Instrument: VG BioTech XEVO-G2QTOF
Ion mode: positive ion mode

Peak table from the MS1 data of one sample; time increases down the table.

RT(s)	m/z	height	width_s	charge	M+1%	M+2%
7	117.938	3.6e2	1	-	-	-
8	182.985	6.3e2	2	-	-	-
8	96.964	3.4e2	2	-	-	-
8	113.964	5.9e2	1	1	14	-
8	158.004	4.2e2	2	-	-	-
10	163.938	3.8e2	1	-	-	-
10	186.955	7.7e2	1	-	-	-
10	113.966	5.6e2	2	1	17	-
10	118.944	4.5e2	3	-	-	-
11	107.952	3.5e2	1	-	-	-
12	113.966	5.2e2	1	-	-	-
13	182.989	4.4e2	1	-	-	-
13	118.941	4.4e2	1	-	-	-
13	159.970	4.0e2	1	-	-	-
13	182.980	3.5e2	1	-	-	-
14	158.003	3.7e2	5	-	-	-
14	118.944	3.6e2	1	-	-	-
14	145.929	4.8e2	1	-	-	-
14	117.935	3.8e2	2	-	-	-
15	118.941	4.9e2	2	-	-	-
15	184.988	3.8e2	1	-	-	-
16	163.938	4.3e2	1	-	-	-
16	159.966	4.8e2	1	-	-	-
17	135.942	5.1e2	1	-	-	-
18	118.948	3.6e2	1	-	-	-
18	113.965	7.4e2	1	-	-	-
18	182.989	3.7e2	2	1	12	-
20	118.943	4.8e2	2	-	-	-
20	159.966	4.5e2	5	-	-	-
21	182.984	4.7e2	3	-	-	-
21	145.929	3.5e2	4	-	-	-
21	143.959	4.3e2	3	-	-	-
22	182.986	3.7e2	2	-	-	-
25	117.935	5.2e2	2	-	-	-
26	145.931	4.0e2	1	-	-	-
27	118.940	4.3e2	1	-	-	-
28	143.959	6.7e2	4	-	-	-
29	159.970	3.4e2	1	-	-	-
30	158.001	4.2e2	1	-	-	-
30	159.965	3.8e2	4	1	9	-
30	182.981	3.8e2	1	-	-	-
30	163.941	5.4e2	2	-	-	-
30	143.958	5.7e2	1	-	-	-
31	107.950	3.6e2	4	-	-	-
32	145.929	4.6e2	3	-	-	-
34	118.941	3.9e2	1	-	-	-
34	182.986	4.8e2	7	-	-	-
35	159.969	4.3e2	2	-	-	-
35	113.964	7.7e2	3	-	-	-
35	163.939	6.3e2	4	-	-	-
37	118.942	4.1e2	2	-	-	-
38	158.006	3.4e2	0	-	-	-
38	182.982	3.4e2	1	-	-	-
38	117.934	3.7e2	7	-	-	-
39	139.964	3.5e2	2	-	-	-
40	158.003	4.4e2	1	-	-	-
40	128.951	8.3e2	2	-	-	-
40	159.967	5.2e2	4	-	-	-
41	143.959	4.6e2	2	-	-	-
41	107.952	3.4e2	2	-	-	-
42	82.013	4.0e2	1	-	-	-
43	221.932	3.5e2	1	-	-	-
43	231.919	4.6e2	1	-	-	-
43	384.935	6.5e2	0	-	-	-
43	356.929	3.7e2	1	-	-	-
43	271.949	6.0e2	1	-	-	-
43	316.951	4.4e2	1	-	-	-
43	315.953	4.4e2	1	-	-	-
43	231.927	4.0e2	1	-	-	-
44	288.957	8.0e2	3	-	-	-
44	66.019	5.9e2	1	-	-	-
44	94.547	4.0e2	3	-	-	-
44	267.013	3.6e2	1	-	-	-
44	204.966	7.9e2	1	-	-	-
44	100.024	5.2e2	3	-	-	-
44	255.939	4.3e2	2	-	-	-
44	611.902	4.2e2	1	-	-	-
44	452.891	3.5e2	1	-	-	-
44	87.994	8.7e2	3	-	-	-
44	204.970	8.3e2	3	-	-	-
44	583.891	5.3e2	1	-	-	-
44	271.946	4.6e2	1	-	-	-
44	610.883	4.2e2	1	-	-	-
44	584.895	8.6e2	1	-	-	-
44	228.968	6.3e2	2	-	-	-
44	611.888	6.0e2	1	-	-	-
44	697.878	5.4e2	2	-	-	-
44	355.933	4.8e2	3	-	-	-
44	423.957	3.9e2	1	-	-	-
44	316.943	3.5e2	1	-	-	-
44	220.982	9.6e2	2	-	-	-
44	582.893	7.9e2	2	-	-	-
44	243.000	7.4e2	1	-	-	-
44	185.962	7.2e2	2	-	-	-
44	413.925	5.5e2	1	-	-	-
44	470.914	5.2e2	3	1	44	-
44	754.857	4.9e2	1	-	-	-
44	355.937	3.9e2	1	-	-	-
44	386.925	9.4e2	1	-	-	-
44	227.986	8.7e2	3	-	-	-
44	220.980	7.5e2	2	-	-	-
44	157.016	6.0e2	4	-	-	-
44	453.908	3.9e2	1	-	-	-
44	309.979	3.8e2	1	-	-	-
44	870.837	3.5e2	1	1	64	-
44	386.930	8.9e2	3	-	-	-
44	610.891	8.5e2	2	-	-	-
44	298.939	7.0e2	3	-	-	-
44	158.013	5.4e2	2	-	-	-
44	315.959	5.0e2	2	-	-	-
44	869.840	3.6e2	1	-	-	-
44	583.898	7.9e2	2	-	-	-
44	243.996	7.3e2	4	-	-	-
44	287.961	6.0e2	1	-	-	-
44	614.887	4.7e2	1	-	-	-
45	414.879	5.2e2	1	-	-	-
45	451.904	7.8e2	2	-	-	-
45	272.947	6.0e2	1	-	-	-
45	613.880	5.0e2	2	-	-	-
45	316.957	4.4e2	2	-	-	-
45	643.881	9.4e2	3	-	-	-
45	450.905	9.2e2	3	-	-	-
45	107.001	6.9e2	2	-	-	-
45	423.951	6.0e2	1	-	-	-
45	698.873	5.3e2	2	-	-	-
45	500.906	4.6e2	1	1	38	-
45	499.914	4.5e2	1	-	-	-
45	255.943	4.2e2	3	-	-	-
45	413.918	6.8e2	2	-	-	-
45	297.943	5.6e2	3	-	-	-
45	869.856	3.8e2	1	-	-	-
45	357.932	3.6e2	1	-	-	-
45	584.893	8.0e2	2	-	-	-
45	644.883	6.3e2	2	-	-	-
45	356.934	6.2e2	2	-	-	-
45	754.865	6.0e2	1	-	-	-
45	113.010	5.2e2	3	-	-	-
45	867.839	3.6e2	1	-	-	-
45	755.859	3.6e2	3	-	-	-
45	266.017	3.4e2	2	-	-	-
45	497.910	7.5e2	4	-	-	-
45	726.870	5.1e2	1	-	-	-
45	469.921	4.7e2	1	-	-	-
45	123.041	3.6e2	1	-	-	-
45	611.879	4.0e2	1	-	-	-
45	87.996	8.1e2	1	-	-	-
45	240.953	5.6e2	3	-	-	-
45	106.003	5.2e2	1	-	-	-
45	309.976	4.6e2	2	-	-	-
45	868.853	4.4e2	1	-	-	-
45	453.907	4.2e2	1	-	-	-
45	314.956	9.3e2	2	-	-	-
45	297.947	5.6e2	2	-	-	-
45	585.898	4.7e2	1	-	-	-
45	140.961	4.4e2	3	-	-	-
46	386.924	9.4e2	2	-	-	-
46	468.913	5.5e2	3	-	-	-
46	611.904	5.1e2	1	-	-	-
46	316.953	4.5e2	3	-	-	-
46	272.943	4.3e2	1	-	-	-
46	414.924	4.3e2	1	-	-	-
46	584.909	3.8e2	2	-	-	-
46	496.901	6.1e2	1	-	-	-
46	354.933	8.1e2	4	-	-	-
46	160.994	4.3e2	2	-	-	-
46	271.948	7.3e2	2	-	-	-
46	413.876	6.6e2	1	-	-	-
46	287.957	5.9e2	3	-	-	-
46	228.969	5.8e2	2	-	-	-
46	498.897	5.0e2	1	-	-	-
46	106.005	4.9e2	1	-	-	-
46	414.866	4.1e2	1	-	-	-
46	113.008	4.0e2	1	-	-	-
46	754.875	3.6e2	1	-	-	-
46	288.958	6.3e2	1	-	-	-
46	538.885	3.9e2	2	-	-	-
46	316.946	3.8e2	1	-	-	-
46	526.893	8.2e2	1	-	-	-
46	415.866	4.4e2	1	-	-	-
46	413.921	5.6e2	1	-	-	-
46	610.883	5.1e2	1	-	-	-
46	337.964	3.9e2	0	-	-	-
46	296.934	5.7e2	1	-	-	-
46	582.885	4.1e2	1	-	-	-
46	113.012	3.7e2	1	-	-	-
46	140.964	3.6e2	1	-	-	-
46	583.904	3.4e2	1	-	-	-
46	411.931	5.3e2	1	-	-	-
47	198.942	4.1e2	1	-	-	-
47	611.893	4.5e2	1	-	-	-
47	129.139	5.1e2	1	-	-	-
47	434.849	9.5e2	1	-	-	-
47	436.850	7.2e2	1	-	-	-
47	602.765	6.9e2	1	-	-	-
47	351.886	6.1e2	1	-	-	-
47	304.893	4.7e2	2	-	-	-
47	406.854	4.2e2	1	-	-	-
47	604.777	7.4e2	1	-	-	-
47	522.809	5.2e2	1	-	-	-
47	323.866	9.0e2	1	-	-	-
47	405.824	6.4e2	1	-	-	-
47	604.762	6.2e2	1	-	-	-
47	686.729	5.7e2	1	-	-	-
47	492.795	4.5e2	1	-	-	-
48	474.818	6.3e2	1	-	-	-
48	408.845	4.2e2	1	-	-	-
48	940.619	3.5e2	1	-	-	-
48	472.813	5.3e2	1	-	-	-
48	854.654	3.9e2	1	-	-	-
48	740.667	6.6e2	2	-	-	-
48	826.629	4.3e2	1	-	-	-
48	908.612	3.8e2	1	-	-	-
48	740.680	9.4e2	1	-	-	-
48	908.595	5.0e2	1	1	42	98
48	742.666	7.4e2	1	-	-	-
48	994.551	4.7e2	2	-	-	-
48	1078.506	4.9e2	1	1	40	-
48	826.646	3.7e2	1	-	-	-
48	964.524	9.6e2	1	-	-	-
48	824.639	5.5e2	1	-	-	-
48	978.550	3.9e2	1	1	85	-
48	1104.489	3.5e2	1	1	62	-
49	528.751	6.2e2	1	-	-	-
49	190.912	9.4e2	3	-	-	-
49	966.526	3.7e2	1	-	-	-
49	210.880	5.8e2	1	-	-	-
49	1132.433	5.9e2	1	-	-	-
49	714.648	5.1e2	2	-	-	-
49	1208.431	4.5e2	1	-	-	-
49	696.685	4.0e2	2	-	-	-
49	920.548	3.9e2	1	-	-	-
49	1039.520	3.8e2	1	-	-	-
49	1147.461	3.5e2	1	-	-	-
49	1207.424	3.4e2	1	-	-	-
49	358.835	7.9e2	2	-	-	-
49	1133.460	6.7e2	1	-	-	-
49	1384.322	6.0e2	1	-	-	-
49	955.553	4.8e2	1	1	83	-
49	922.544	4.6e2	1	1	66	-
49	612.716	4.5e2	2	-	-	-
49	1081.485	4.0e2	1	-	-	-
49	1166.453	3.8e2	1	-	-	-
49	948.565	3.5e2	1	-	-	-
49	1006.519	9.6e2	1	1	65	38
49	528.759	8.6e2	2	-	-	-
49	862.609	5.9e2	1	-	-	-
49	1215.424	5.4e2	2	-	-	-
49	778.641	4.9e2	1	-	-	-
49	1089.493	4.9e2	1	-	-	-
49	1218.411	4.6e2	2	-	-	-
49	1468.301	4.0e2	1	-	-	-
49	1257.410	3.8e2	1	-	-	-
49	610.710	3.8e2	1	-	-	-
49	1216.396	6.7e2	1	-	-	-
49	1174.427	6.6e2	2	1	61	-
49	1131.465	6.3e2	1	-	-	-
49	1468.321	5.8e2	1	-	-	-
49	694.683	5.2e2	2	-	-	-
49	1032.517	5.1e2	1	-	-	-
49	276.873	4.7e2	2	-	-	-
49	1004.524	4.4e2	1	-	-	-
49	1342.361	4.3e2	1	1	70	58
49	1251.411	4.1e2	1	-	-	-
49	1116.501	4.0e2	1	-	-	-
49	1089.478	9.4e2	1	1	76	63
49	966.537	6.7e2	1	-	-	-
49	921.562	5.6e2	1	-	-	-
49	798.611	5.6e2	2	-	-	-
49	1470.294	5.1e2	1	-	-	-
49	998.530	5.0e2	1	-	-	-
49	1040.502	4.5e2	1	1	56	-
49	965.548	4.4e2	1	-	-	-
49	210.884	9.0e2	3	-	-	-
49	444.795	7.5e2	1	-	-	-
49	610.721	6.9e2	2	-	-	-
49	1384.351	6.7e2	1	-	-	-
49	921.550	6.6e2	1	-	-	-
49	1301.384	6.0e2	1	-	-	-
49	946.566	4.9e2	2	-	-	-
49	1007.523	4.7e2	1	-	-	-
49	1426.316	4.0e2	2	-	-	-
49	997.516	3.9e2	2	-	-	-
49	914.575	3.8e2	1	-	-	-
49	1282.409	3.5e2	1	-	-	-
50	1005.516	8.3e2	2	-	-	-
50	1298.377	5.2e2	2	-	-	-
50	879.565	4.8e2	2	-	-	-
50	1039.505	3.8e2	1	-	-	-
50	548.727	3.5e2	1	-	-	-
50	1088.478	3.5e2	1	1	90	-
50	462.777	9.4e2	2	-	-	-
50	1130.442	8.9e2	1	1	56	-
50	1214.409	7.6e2	1	-	-	-
50	879.578	4.5e2	1	-	-	-
50	1382.359	4.4e2	2	1	58	-
50	1124.474	4.1e2	1	-	-	-
50	796.642	3.8e2	1	-	-	-
50	1257.388	3.6e2	1	-	-	-
50	1004.511	5.2e2	1	-	-	-
50	630.699	5.2e2	1	-	-	-
50	1134.473	3.9e2	2	-	-	-
50	1083.476	3.5e2	1	-	-	-
50	461.770	4.1e2	1	-	-	-
50	1001.492	3.9e2	1	-	-	-
50	868.538	3.4e2	1	-	-	-
50	517.810	6.5e2	1	-	-	-
50	444.799	4.2e2	0	-	-	-
50	545.741	3.8e2	1	-	-	-
50	452.739	6.4e2	1	-	-	-
50	702.627	5.9e2	1	-	-	-
50	962.519	5.8e2	1	-	-	-
50	1036.476	4.4e2	1	-	-	-
50	1122.416	3.9e2	1	-	-	-
50	870.551	7.1e2	1	-	-	-
50	954.518	6.8e2	1	-	-	-
50	958.517	4.1e2	1	-	-	-
50	1084.479	3.8e2	1	-	-	-
50	601.766	9.1e2	1	-	-	-
50	603.765	4.6e2	1	-	-	-
50	952.518	4.1e2	2	1	52	-
50	1038.481	3.9e2	1	-	-	-
50	364.772	3.9e2	1	-	-	-
51	616.663	8.4e2	1	-	-	-
51	784.586	5.4e2	1	-	-	-
51	786.581	5.0e2	1	-	-	-
51	364.784	4.4e2	1	-	-	-
51	380.774	4.1e2	2	-	-	-
51	517.800	6.6e2	1	-	-	-
51	319.872	6.3e2	1	-	-	-
51	522.671	8.7e2	1	-	-	-
51	333.885	6.5e2	1	-	-	-
51	284.813	5.6e2	1	-	-	-
51	331.883	4.6e2	1	-	-	-
51	591.747	4.1e2	1	-	-	-
51	292.934	3.7e2	1	-	-	-
51	196.858	8.6e2	1	-	-	-
51	151.951	8.3e2	1	-	-	-
51	526.672	5.0e2	1	-	-	-
51	522.660	4.2e2	1	-	-	-
51	339.861	4.2e2	1	-	-	-
51	345.890	7.5e2	0	-	-	-
51	438.715	4.3e2	1	-	-	-
51	321.848	9.1e2	1	-	-	-
51	272.789	7.5e2	1	-	-	-
51	223.989	7.1e2	1	-	-	-
51	221.029	3.5e2	1	-	-	-
51	224.981	9.7e2	1	-	-	-
51	195.982	8.1e2	1	-	-	-
51	195.977	8.2e2	1	-	-	-
51	337.861	9.0e2	1	-	-	-
51	321.843	7.5e2	0	-	-	-
51	263.928	5.3e2	1	-	-	-
52	167.023	9.1e2	1	-	-	-
52	214.851	6.7e2	1	-	-	-
52	263.931	5.4e2	1	-	-	-
52	220.034	4.2e2	1	-	-	-
52	397.861	7.9e2	1	-	-	-
52	286.142	6.2e2	1	-	-	-
52	286.783	4.6e2	1	-	-	-
52	336.943	3.6e2	0	-	-	-
52	106.049	6.0e2	1	-	-	-
52	214.847	7.1e2	2	-	-	-
52	204.871	7.8e2	2	-	-	-
52	116.034	5.7e2	2	-	-	-
52	298.993	5.4e2	1	-	-	-
52	173.129	7.4e2	1	-	-	-
52	310.825	4.8e2	1	-	-	-
52	109.030	3.5e2	2	-	-	-
52	141.959	3.5e2	2	-	-	-
52	87.045	4.1e2	1	-	-	-
52	176.893	4.0e2	1	-	-	-
52	472.836	4.6e2	1	-	-	-
53	502.809	7.1e2	1	-	-	-
53	366.875	6.3e2	1	-	-	-
53	115.087	9.2e2	2	-	-	-
53	423.940	6.2e2	1	-	-	-
53	252.015	3.6e2	2	-	-	-
53	177.105	3.6e2	1	-	-	-
53	113.071	7.5e2	2	1	15	-
53	366.882	7.3e2	2	-	-	-
53	131.034	5.0e2	1	-	-	-
53	385.976	3.5e2	1	-	-	-
53	290.967	8.2e2	2	-	-	-
54	114.972	9.4e2	3	-	-	-
54	323.973	3.9e2	1	-	-	-
54	323.980	4.6e2	2	-	-	-
54	143.081	7.4e2	1	-	-	-
54	331.889	4.4e2	1	-	-	-
54	128.951	7.1e2	3	-	-	-
54	118.086	9.0e2	1	1	11	-
54	258.111	4.6e2	1	-	-	-
54	204.087	4.6e2	2	-	-	-
54	139.058	7.5e2	1	-	-	-
54	290.964	5.0e2	1	-	-	-
54	259.901	4.9e2	2	-	-	-
55	131.055	4.4e2	1	-	-	-
55	200.955	3.5e2	2	-	-	-
55	507.831	5.3e2	1	-	-	-
55	233.983	4.3e2	2	-	-	-
55	259.906	5.2e2	1	-	-	-
